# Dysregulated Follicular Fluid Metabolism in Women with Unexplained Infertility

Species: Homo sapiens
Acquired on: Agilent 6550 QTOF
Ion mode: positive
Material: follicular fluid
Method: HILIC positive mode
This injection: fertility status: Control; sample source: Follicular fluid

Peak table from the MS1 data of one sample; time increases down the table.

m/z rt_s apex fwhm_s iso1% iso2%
369.1834 260 1.9e3 31 - -
192.1360 260 1.7e3 19 - -
204.0664 264 1.1e4 58 - -
302.2294 264 8.4e3 30 - -
352.1863 264 7.5e3 65 - -
144.1006 264 7.0e3 98 - -
340.2456 264 7.0e3 18 - -
328.2452 264 6.8e3 27 - -
354.1664 264 6.6e3 58 - -
218.0828 264 5.4e3 50 - -
289.1201 264 5.1e3 62 - -
610.6176 264 3.9e3 74 - -
254.1043 264 3.3e3 45 - -
708.4990 264 3.2e3 52 - -
156.1114 264 3.0e3 76 - -
242.1461 264 2.9e3 49 - -
419.1908 264 2.2e3 52 - -
347.1231 264 2.2e3 57 - -
582.5843 264 2.1e3 57 - -
366.2600 264 2.1e3 31 - -
391.2806 264 2.0e3 78 - -
330.1452 264 2.0e3 54 - -
477.1705 264 1.9e3 22 - -
171.1485 267 1.2e4 77 - -
361.0911 267 9.5e3 19 - -
138.1260 267 8.9e3 131 - -
212.0930 267 8.8e3 48 - -
800.6092 267 7.5e3 33 55 -
159.0455 267 6.8e3 68 - -
463.1011 267 5.9e3 15 - -
454.1185 267 5.7e3 19 - -
469.1303 267 5.3e3 19 - -
309.1453 267 5.1e3 68 - -
211.1525 267 5.0e3 86 - -
272.0842 267 4.2e3 42 - -
446.2375 267 4.1e3 15 - -
224.1284 267 4.1e3 49 - -
397.2085 267 3.9e3 45 - -
191.0719 267 3.3e3 42 - -
149.0236 267 3.2e3 39 - -
460.2623 267 3.1e3 44 - -
128.1164 267 2.8e3 59 - -
360.1584 267 2.8e3 57 - -
101.0706 267 2.8e3 82 - -
277.1135 267 2.8e3 42 - -
279.0654 267 2.7e3 26 - -
678.4723 267 2.6e3 62 - -
135.0771 267 2.6e3 52 - -
366.2002 267 2.4e3 59 - -
179.0831 267 2.3e3 62 - -
115.0849 267 2.2e3 18 - -
157.0958 267 1.9e3 70 - -
181.0703 271 1.2e4 18 - -
318.1881 271 1.2e4 14 - -
806.5615 271 1.1e4 34 53 -
772.5794 271 7.9e3 36 55 -
368.1813 271 6.7e3 65 - -
184.1210 271 4.4e3 105 - -
366.1691 271 4.1e3 59 - -
311.1608 271 3.7e3 68 - -
386.2855 271 3.3e3 22 - -
794.5961 271 3.3e3 33 - -
138.0907 271 3.1e3 30 - -
836.6069 271 3.1e3 42 - -
834.5940 271 3.0e3 38 - -
348.1547 271 2.8e3 68 - -
766.5642 271 2.6e3 22 - -
127.0841 271 2.5e3 50 - -
129.1372 275 1.1e4 39 - -
143.1161 275 1.0e4 36 - -
283.1292 275 9.4e3 48 - -
323.1731 275 8.7e3 39 - -
812.6076 275 8.6e3 34 49 -
207.0901 275 8.5e3 11 - -
746.5622 275 7.7e3 29 46 -
242.1268 275 6.4e3 94 - -
809.5801 275 5.9e3 31 - -
690.3945 275 5.2e3 30 - -
240.1225 275 5.1e3 58 - -
202.1417 275 4.9e3 25 - -
210.1326 275 4.1e3 85 - -
768.5794 275 3.7e3 30 - -
280.1364 275 3.4e3 91 - -
665.5760 275 3.3e3 42 - -
459.2447 275 3.2e3 65 - -
425.2023 275 3.2e3 59 - -
734.5612 275 3.0e3 22 - -
437.2384 275 2.7e3 59 - -
411.2235 275 2.6e3 50 - -
282.1889 275 2.2e3 68 - -
799.6615 278 1.1e4 16 57 -
230.1843 278 1.0e4 33 - -
251.0320 278 9.8e3 20 - -
423.0855 278 8.3e3 16 - -
807.6283 278 8.0e3 14 - -
358.2548 278 7.9e3 24 - -
783.6276 278 7.2e3 13 - -
835.6575 278 6.4e3 13 - -
130.0858 278 5.9e3 13 - -
309.1848 278 4.2e3 33 - -
213.1680 278 3.7e3 55 - -
552.3493 281 1.2e4 63 - -
481.3115 281 1.2e4 67 - -
849.6167 281 1.0e4 13 - -
369.2151 281 1.0e4 16 - -
554.3296 281 1.0e4 13 - -
413.2601 281 9.8e3 26 - -
723.5336 281 9.3e3 9 - -
495.2915 281 8.8e3 13 - -
801.6762 281 8.3e3 23 46 -
768.5438 281 7.9e3 16 - -
623.3881 281 7.8e3 61 - -
298.1776 281 7.8e3 12 - -
506.3549 281 7.0e3 30 - -
424.2564 281 6.8e3 16 - -
509.3109 281 6.6e3 20 - -
265.0480 281 6.5e3 16 - -
440.2507 281 6.4e3 24 - -
438.2727 281 6.4e3 23 - -
580.3456 281 5.3e3 19 - -
383.2344 281 4.9e3 19 - -
365.2165 281 4.8e3 62 - -
454.2738 281 4.7e3 52 - -
476.2482 281 4.4e3 46 - -
502.3231 281 4.4e3 33 - -
462.2325 281 4.4e3 34 - -
278.0425 281 4.3e3 23 - -
773.6455 281 4.2e3 12 - -
326.1726 281 3.8e3 31 - -
837.6138 281 3.7e3 12 - -
407.1917 281 3.7e3 68 - -
452.2489 281 3.4e3 36 - -
268.1728 281 2.9e3 48 - -
256.1733 281 2.7e3 46 - -
603.5178 284 1.1e4 63 41 -
853.6445 284 1.0e4 19 - -
538.3328 284 1.0e4 56 - -
767.5391 284 9.7e3 16 - -
453.1631 284 9.1e3 51 - -
453.2747 284 9.0e3 145 - -
349.0797 284 8.9e3 72 - -
797.5844 284 8.2e3 13 - -
824.5473 284 8.1e3 34 46 -
820.5155 284 6.7e3 44 58 -
822.5299 284 6.2e3 36 52 -
351.2025 284 6.0e3 67 - -
701.4046 284 5.8e3 61 - -
673.5220 284 5.5e3 12 - -
798.5300 284 5.4e3 34 - -
422.2381 284 4.8e3 16 - -
852.5767 284 4.0e3 36 - -
633.3629 284 3.7e3 13 - -
848.5464 284 3.3e3 36 - -
574.3333 284 3.1e3 45 - -
418.1370 284 2.9e3 37 - -
363.0949 284 2.6e3 36 - -
572.3638 287 7.4e3 30 - -
112.8945 287 6.8e3 59 - -
284.1452 287 4.7e3 45 - -
407.1700 287 4.5e3 34 - -
355.1821 287 3.7e3 45 - -
114.8914 287 3.3e3 48 - -
550.3792 291 1.2e4 26 33 -
531.2318 291 1.0e4 13 - -
117.0561 291 8.3e3 23 - -
143.0716 291 7.7e3 19 - -
115.0529 291 7.0e3 19 - -
552.3951 291 5.1e3 23 - -
142.0631 291 4.2e3 13 - -
503.3227 291 4.0e3 36 - -
538.3789 291 3.8e3 19 - -
644.2656 294 9.7e3 14 - -
780.4258 294 9.7e3 17 - -
635.4571 294 9.4e3 18 39 -
633.4421 294 7.7e3 14 48 -
503.2485 294 6.1e3 17 - -
252.9667 294 5.2e3 42 - -
499.2169 294 4.6e3 14 - -
577.4825 294 3.4e3 14 - -
280.8156 294 2.4e3 18 - -
702.2115 297 1.1e4 14 - -
290.8444 297 1.1e4 35 - -
642.2510 297 1.0e4 14 - -
608.2226 297 1.0e4 21 - -
602.2782 297 9.5e3 21 - -
610.2209 297 4.8e3 14 - -
507.3388 301 7.3e3 12 - -
265.0212 301 5.5e3 15 - -
206.8837 301 5.2e3 31 - -
505.3196 301 4.1e3 27 - -
505.2057 301 3.6e3 52 - -
647.3262 301 3.6e3 34 - -
292.8425 301 3.2e3 23 - -
777.4260 301 2.8e3 15 - -
677.3394 301 2.6e3 21 - -
635.3280 305 9.6e3 42 40 -
592.2858 305 7.6e3 45 39 -
122.9228 305 6.7e3 35 - -
339.3700 305 5.8e3 23 - -
342.1669 305 5.6e3 20 - -
576.2965 305 5.3e3 35 - -
139.0485 305 5.1e3 49 - -
749.4087 305 4.9e3 39 - -
763.4205 305 4.7e3 39 - -
590.3103 305 4.6e3 28 - -
704.3892 305 4.1e3 42 - -
720.3809 305 4.0e3 34 - -
775.4225 305 3.9e3 34 - -
661.3432 305 3.5e3 30 - -
549.3499 305 3.2e3 21 - -
834.4607 305 3.1e3 35 - -
578.3788 305 3.1e3 25 - -
761.4097 305 2.8e3 34 - -
820.4475 305 2.7e3 24 - -
464.2276 309 9.0e3 35 - -
649.3429 309 6.3e3 42 - -
619.3413 309 5.2e3 35 - -
633.3572 309 4.4e3 29 - -
336.1325 309 4.0e3 34 - -
542.7260 309 3.1e3 20 - -
690.4236 309 2.3e3 24 - -
256.1511 314 1.1e4 30 - -
593.3739 314 9.7e3 41 39 -
550.3305 314 9.2e3 59 - -
578.3062 314 8.7e3 42 - -
692.3862 314 7.0e3 37 - -
648.4134 314 5.8e3 37 56 -
188.1847 314 4.8e3 30 - -
340.2782 314 4.8e3 58 - -
690.3733 314 4.1e3 42 - -
619.3869 314 3.4e3 50 - -
678.4248 314 3.1e3 42 - -
747.4375 314 2.9e3 30 - -
339.1930 314 2.8e3 154 - -
370.2316 318 1.1e4 33 - -
579.3580 318 9.2e3 41 42 -
463.3009 318 8.2e3 37 39 -
607.3387 318 7.9e3 37 - -
212.1843 318 7.4e3 67 - -
678.3698 318 6.7e3 40 48 -
664.4098 318 5.7e3 53 53 -
650.3880 318 5.5e3 47 - -
611.3837 318 5.3e3 48 - -
299.1923 318 5.3e3 33 - -
676.4084 318 5.2e3 53 - -
607.3858 318 4.7e3 47 - -
719.4501 318 4.6e3 40 - -
180.0978 318 4.6e3 17 - -
523.3386 318 4.6e3 22 - -
778.4859 318 4.1e3 41 - -
650.4271 318 4.0e3 47 - -
535.3414 318 3.9e3 21 - -
493.3098 318 3.7e3 50 - -
383.3198 318 3.4e3 55 - -
721.4174 318 3.4e3 34 - -
637.4064 318 3.3e3 37 - -
495.3125 318 3.3e3 22 - -
609.4044 318 2.8e3 41 - -
469.3109 322 1.2e4 64 37 -
240.1773 322 1.1e4 34 - -
540.3497 322 1.1e4 61 - -
441.2715 322 1.0e4 48 31 28
605.3752 322 8.1e3 41 - -
232.2108 322 7.9e3 41 - -
398.2253 322 7.5e3 50 - -
491.2983 322 7.5e3 37 - -
636.4144 322 7.2e3 37 - -
484.3061 322 7.1e3 41 - -
448.2531 322 6.9e3 63 - -
707.4507 322 6.0e3 33 47 -
356.2730 322 5.6e3 64 - -
509.3196 322 5.4e3 41 - -
470.3477 322 5.2e3 41 - -
567.3571 322 4.8e3 25 - -
693.4319 322 4.7e3 30 - -
519.2877 322 4.2e3 25 - -
555.3497 322 4.1e3 34 - -
603.3607 322 3.9e3 30 - -
677.4335 322 3.7e3 25 - -
691.4507 322 3.6e3 25 - -
459.3020 322 3.4e3 66 - -
575.3615 322 3.4e3 30 - -
662.4285 322 3.3e3 21 - -
679.4439 322 3.2e3 40 - -
735.4407 322 3.2e3 39 - -
418.2744 322 3.1e3 34 - -
269.2415 322 3.1e3 34 - -
736.4643 322 2.5e3 17 - -
333.1796 322 2.5e3 41 - -
160.1789 326 1.2e4 37 - -
126.1263 326 1.1e4 46 - -
508.3227 326 1.1e4 41 - -
212.8402 326 1.1e4 43 - -
449.2846 326 1.0e4 34 38 -
591.3614 326 9.5e3 30 41 -
283.2200 326 8.5e3 41 - -
425.2846 326 8.2e3 30 - -
711.4480 326 6.8e3 46 - -
397.2927 326 6.8e3 27 - -
551.3594 326 6.7e3 16 - -
480.3009 326 6.3e3 33 - -
565.3763 326 6.2e3 37 - -
451.2997 326 6.0e3 41 - -
563.3610 326 6.0e3 25 - -
553.3666 326 6.0e3 45 - -
442.3565 326 5.8e3 33 - -
634.3970 326 5.5e3 30 63 -
454.2890 326 5.2e3 34 - -
662.3926 326 5.0e3 33 - -
597.3999 326 4.9e3 30 - -
480.3266 326 4.9e3 30 - -
610.3977 326 4.8e3 34 - -
532.3237 326 4.4e3 30 - -
383.2443 326 4.2e3 45 - -
275.2531 326 4.1e3 54 - -
436.2519 326 4.1e3 74 - -
489.3128 326 3.9e3 70 - -
705.4345 326 3.8e3 37 - -
506.3401 326 3.6e3 30 - -
411.3135 326 3.6e3 48 - -
439.2893 326 3.4e3 22 - -
598.3830 326 3.3e3 30 - -
533.3385 326 3.2e3 53 - -
413.3298 326 3.2e3 37 - -
342.2934 326 3.2e3 30 - -
490.3070 326 3.1e3 25 - -
454.3561 326 3.1e3 30 - -
389.7512 326 3.0e3 30 - -
409.2956 326 3.0e3 21 - -
617.3732 326 2.9e3 22 - -
432.2754 326 2.8e3 39 - -
790.4832 326 2.8e3 37 - -
504.3221 326 2.7e3 41 - -
348.2313 326 2.7e3 37 - -
361.2375 326 2.6e3 37 - -
347.2290 326 2.5e3 33 - -
304.2798 331 1.2e4 33 - -
654.4268 331 1.1e4 34 37 -
385.2989 331 1.0e4 37 - -
640.4114 331 1.0e4 37 51 -
467.2955 331 9.7e3 45 - -
399.3148 331 9.6e3 41 - -
233.2423 331 9.3e3 61 - -
581.3733 331 8.7e3 41 42 -
190.2002 331 8.4e3 37 - -
410.2743 331 8.3e3 45 - -
612.4119 331 8.2e3 25 - -
510.3354 331 7.9e3 37 46 -
541.3730 331 7.9e3 16 - -
146.1636 331 7.6e3 33 - -
595.3875 331 7.0e3 45 - -
624.4121 331 6.8e3 30 - -
347.3204 331 6.8e3 25 - -
725.4616 331 6.8e3 41 47 -
418.3570 331 6.7e3 25 - -
539.3575 331 6.6e3 33 - -
371.3202 331 6.6e3 30 - -
129.1371 331 6.6e3 50 - -
257.2436 331 6.4e3 49 - -
695.4518 331 6.3e3 30 - -
468.3215 331 6.3e3 29 - -
389.3309 331 6.0e3 33 - -
626.4262 331 5.9e3 25 - -
437.2827 331 5.8e3 34 - -
652.4111 331 5.8e3 41 - -
697.4652 331 5.8e3 30 - -
638.4227 331 5.6e3 37 - -
286.2682 331 5.6e3 33 - -
428.3406 331 5.4e3 30 - -
411.2720 331 5.4e3 45 - -
318.2941 331 5.3e3 28 - -
299.2146 331 5.3e3 64 - -
346.2892 331 5.2e3 41 - -
456.3333 331 5.1e3 37 - -
440.3403 331 5.1e3 34 - -
513.3900 331 4.8e3 30 - -
270.1890 331 4.8e3 54 - -
412.3458 331 4.4e3 25 - -
316.2779 331 4.3e3 28 - -
213.1694 331 4.1e3 37 - -
313.2300 331 4.1e3 63 - -
668.4317 331 3.9e3 25 - -
768.5039 331 3.8e3 30 - -
390.7568 331 3.6e3 24 - -
256.1728 331 3.4e3 26 - -
681.4406 331 3.3e3 44 - -
483.3822 331 3.3e3 30 - -
499.3755 331 3.2e3 20 - -
384.7575 331 3.1e3 29 - -
750.4890 331 3.1e3 25 - -
307.1654 331 3.1e3 111 - -
419.2284 331 3.0e3 44 - -
511.3745 331 3.0e3 25 - -
455.7953 331 2.9e3 20 - -
327.7178 331 2.9e3 24 - -
216.2155 331 2.9e3 16 - -
349.2375 331 2.9e3 29 - -
283.1921 331 2.9e3 34 - -
476.3064 331 2.9e3 24 - -
433.2075 331 2.8e3 42 - -
